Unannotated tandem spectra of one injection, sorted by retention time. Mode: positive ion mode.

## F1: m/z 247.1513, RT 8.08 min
80.914:6 83.031:5 107.033:5 124.062:100 125.064:12 148.064:4 149.074:3 165.093:6 190.093:2 206.121:3 247.153:26

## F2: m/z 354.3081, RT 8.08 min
76.971:6 97.017:7 99.032:6 113.051:13 116.036:6 117.038:7 127.067:10 140.070:6 147.066:6 177.110:7 235.117:11 252.267:9 254.156:9 255.094:7 295.184:6 295.275:24 313.283:31 331.294:100 332.292:20 333.300:10 352.167:9 354.307:74

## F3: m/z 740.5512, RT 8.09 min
109.071:5 123.090:5 124.018:5 184.868:7 247.148:5 268.253:5 299.246:11 300.252:5 313.263:100 314.265:19 336.222:7 350.147:5 454.287:21 455.290:11 488.272:18 509.844:5 648.503:6 685.596:5 716.796:5 724.596:8 737.552:7 738.497:6

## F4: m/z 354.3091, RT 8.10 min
76.974:16 82.912:6 97.072:9 99.033:8 105.030:6 113.052:6 117.047:11 131.060:8 147.060:15 159.097:7 281.178:6 295.172:5 295.271:9 313.281:21 331.292:100 332.298:47 333.293:7 335.236:7 336.197:6 349.301:7 352.171:8 354.310:86

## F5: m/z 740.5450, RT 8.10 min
121.006:5 147.982:6 173.112:6 224.084:5 255.190:5 299.247:23 299.687:6 300.246:5 306.265:9 313.264:100 314.266:15 336.228:5 436.278:8 454.286:60 455.295:23 460.273:9 464.273:11 488.279:20 508.477:6 648.505:7 683.593:8 737.510:6

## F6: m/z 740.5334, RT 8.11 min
118.071:7 156.021:8 196.076:6 255.221:6 299.251:11 306.267:5 313.264:100 314.268:23 315.277:8 345.167:5 356.027:5 454.287:33 455.290:11 457.186:6 464.293:6 466.298:11 488.277:13 489.273:7 608.257:6 682.614:8 737.515:10 738.575:5

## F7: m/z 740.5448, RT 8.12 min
147.981:5 216.042:6 299.243:10 306.265:5 313.261:100 314.262:10 385.331:5 400.872:4 440.261:7 454.288:57 455.294:21 456.285:5 466.292:8 488.275:13 507.479:5 585.422:4 666.889:5 682.588:5 722.705:5 737.497:5 737.596:5 738.493:5

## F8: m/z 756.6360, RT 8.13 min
159.096:7 161.111:10 164.084:4 173.114:8 178.102:7 255.197:32 313.260:33 394.304:7 454.288:10 537.464:11 538.471:5 647.546:6 676.569:10 677.571:6 678.569:5 694.577:35 695.581:20 696.587:15 697.589:9 737.598:6 739.603:5 754.600:100

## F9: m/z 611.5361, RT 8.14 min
115.059:43 133.073:8 145.080:7 157.074:8 169.064:7 237.204:10 258.180:8 270.221:9 282.122:7 337.192:7 351.289:8 357.297:7 365.305:11 383.312:12 403.756:11 479.311:7 499.134:7 552.257:7 608.486:8 608.586:7 609.562:8 611.532:100

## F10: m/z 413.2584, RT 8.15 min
89.029:9 113.069:7 119.058:9 123.064:11 124.995:8 132.057:12 184.864:8 189.001:8 190.885:10 208.079:8 213.154:8 223.079:8 247.073:9 291.001:8 311.135:8 326.196:10 339.133:8 370.148:8 395.373:8 397.292:9 411.149:17 413.260:100

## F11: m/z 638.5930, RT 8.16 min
83.056:18 97.034:11 177.147:19 224.186:11 275.185:12 285.226:14 294.237:29 336.291:17 338.307:20 359.284:14 382.332:37 383.344:30 442.351:11 538.508:14 591.919:12 622.502:12 635.149:38 635.505:18 636.154:19 636.496:23 636.619:13 638.589:100

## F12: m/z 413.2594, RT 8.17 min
80.916:23 93.043:10 94.979:9 123.013:9 131.057:8 134.976:10 135.090:9 141.028:11 175.128:11 189.146:12 231.165:9 238.133:8 242.836:8 265.129:12 295.097:9 315.221:19 367.314:11 394.078:9 411.115:12 411.188:22 411.260:13 413.261:100

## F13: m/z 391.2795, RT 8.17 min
89.030:5 109.072:5 113.107:7 149.001:100 150.001:12 167.011:18 191.014:6 191.053:7 194.088:6 224.040:4 251.082:6 291.140:6 329.235:4 334.266:5 335.142:6 356.281:4 372.067:4 372.251:4 373.190:4 389.188:4 389.238:7 389.297:5

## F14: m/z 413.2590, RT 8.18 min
80.919:5 123.015:5 147.090:7 149.084:8 150.953:5 161.111:10 170.977:6 179.048:6 205.895:6 210.163:6 242.849:6 247.866:9 251.126:8 329.156:9 341.271:16 350.661:6 365.160:7 393.156:6 394.179:7 411.193:5 411.440:6 413.260:100

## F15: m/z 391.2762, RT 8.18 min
77.007:6 120.996:6 123.018:5 148.977:5 148.999:100 150.004:11 167.013:9 168.019:6 184.872:4 197.046:6 220.850:4 221.020:3 226.940:8 230.072:7 233.099:8 269.123:6 282.103:4 303.179:8 318.250:4 368.983:6 389.239:8

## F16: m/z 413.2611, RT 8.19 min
76.004:11 80.915:8 123.011:8 135.095:11 147.094:11 171.093:9 190.879:9 196.849:9 197.062:15 222.061:8 223.074:10 224.988:9 239.178:9 249.053:9 284.803:10 324.265:11 338.731:12 341.270:9 376.288:9 395.353:9 411.264:9 413.261:100

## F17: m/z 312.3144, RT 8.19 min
80.917:4 83.056:6 97.036:9 102.068:7 130.099:6 142.103:5 143.060:6 163.124:6 166.850:5 181.061:4 188.992:5 237.095:6 256.016:6 275.069:4 275.115:5 295.301:5 310.298:24 312.315:100

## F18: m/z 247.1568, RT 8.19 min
83.028:3 124.061:100 125.062:10 148.063:4 149.057:2 165.092:2 206.125:5

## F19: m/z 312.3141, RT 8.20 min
80.917:2 88.044:2 97.037:2 119.024:2 123.093:2 135.087:3 141.105:2 156.118:2 163.124:2 172.156:2 193.065:2 214.197:3 243.923:2 247.225:2 254.238:2 275.107:3 275.259:2 293.193:2 293.276:4 294.277:2 310.302:11 312.315:100

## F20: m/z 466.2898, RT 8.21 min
121.070:12 125.995:44 135.088:11 143.035:16 149.110:13 166.105:11 201.147:17 205.026:11 208.050:17 217.181:13 236.077:17 293.120:19 323.268:25 341.272:31 342.267:14 344.181:16 365.186:11 396.252:13 403.302:11 405.318:14 464.302:11 466.294:100

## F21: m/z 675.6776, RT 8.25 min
95.058:5 97.072:5 111.053:6 125.070:5 135.091:4 149.111:6 170.130:4 255.200:4 268.253:4 282.267:4 294.268:4 321.303:11 338.333:100 339.334:22 340.343:6 520.510:5 537.493:7 538.517:84 539.525:19 672.628:5 673.526:6 673.568:5

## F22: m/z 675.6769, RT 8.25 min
156.115:2 321.304:9 338.332:100 339.335:26 340.335:3 538.518:29 539.516:8

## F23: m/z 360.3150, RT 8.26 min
91.024:5 111.051:8 148.101:7 149.103:6 177.102:6 190.859:5 191.105:7 192.000:6 205.063:5 244.021:6 259.190:5 277.198:5 324.794:6 343.299:8 358.278:6 360.316:100

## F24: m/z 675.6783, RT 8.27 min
135.092:2 139.123:2 212.182:2 252.253:3 312.282:3 321.303:7 338.333:100 339.338:16 340.341:4 520.512:5 536.508:2 538.516:44 539.520:8 618.513:2 672.575:2

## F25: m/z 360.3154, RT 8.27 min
93.038:5 99.091:7 134.020:6 135.094:7 136.892:4 148.998:4 169.062:3 172.043:6 175.052:4 191.053:9 194.101:5 197.055:5 203.165:6 241.130:4 242.817:4 254.858:6 259.162:6 307.220:4 341.247:8 342.019:3 358.248:7 360.312:100

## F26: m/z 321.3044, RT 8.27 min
81.003:9 81.037:6 83.054:9 93.039:9 123.019:8 124.062:9 181.179:11 184.872:6 192.055:4 205.021:6 213.147:9 233.207:6 263.075:6 292.117:9 293.919:6 303.302:12 305.125:6 311.000:7 319.178:6 319.207:12 321.308:100

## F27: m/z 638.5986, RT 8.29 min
112.091:19 145.035:30 210.062:19 247.051:18 257.192:25 262.243:20 282.262:18 286.291:18 294.234:26 374.098:18 379.317:17 382.338:100 388.246:22 399.273:23 430.342:18 495.431:31 508.448:18 538.517:24 603.560:26 622.485:20 635.518:20 635.660:24

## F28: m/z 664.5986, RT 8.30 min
109.073:7 115.047:6 252.256:8 254.239:9 270.265:7 294.265:8 364.325:12 380.319:10 382.335:46 383.340:15 463.341:6 494.485:6 495.477:11 496.483:11 523.473:14 524.473:21 524.500:20 525.504:8 526.502:7 662.485:37 662.591:23 664.603:100

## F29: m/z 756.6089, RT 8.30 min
147.092:11 161.111:16 165.068:7 173.113:5 178.100:6 255.195:26 313.263:17 314.264:6 412.317:9 454.291:8 537.466:10 647.544:5 648.543:6 676.561:9 677.571:9 694.578:52 695.590:24 696.588:21 697.588:10 736.592:6 754.602:100 756.614:47

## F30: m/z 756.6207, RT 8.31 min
121.039:6 121.075:4 147.093:5 161.111:7 255.196:25 256.202:5 313.260:17 314.268:6 454.291:10 537.458:5 647.534:6 676.570:10 677.566:5 694.579:33 695.583:18 696.591:17 697.600:11 736.589:8 737.593:4 738.606:4 754.600:100 756.617:40

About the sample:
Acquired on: maXis
This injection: run type: blank
Project: 20200205 FecalKit LCMS Evaluation
Accession: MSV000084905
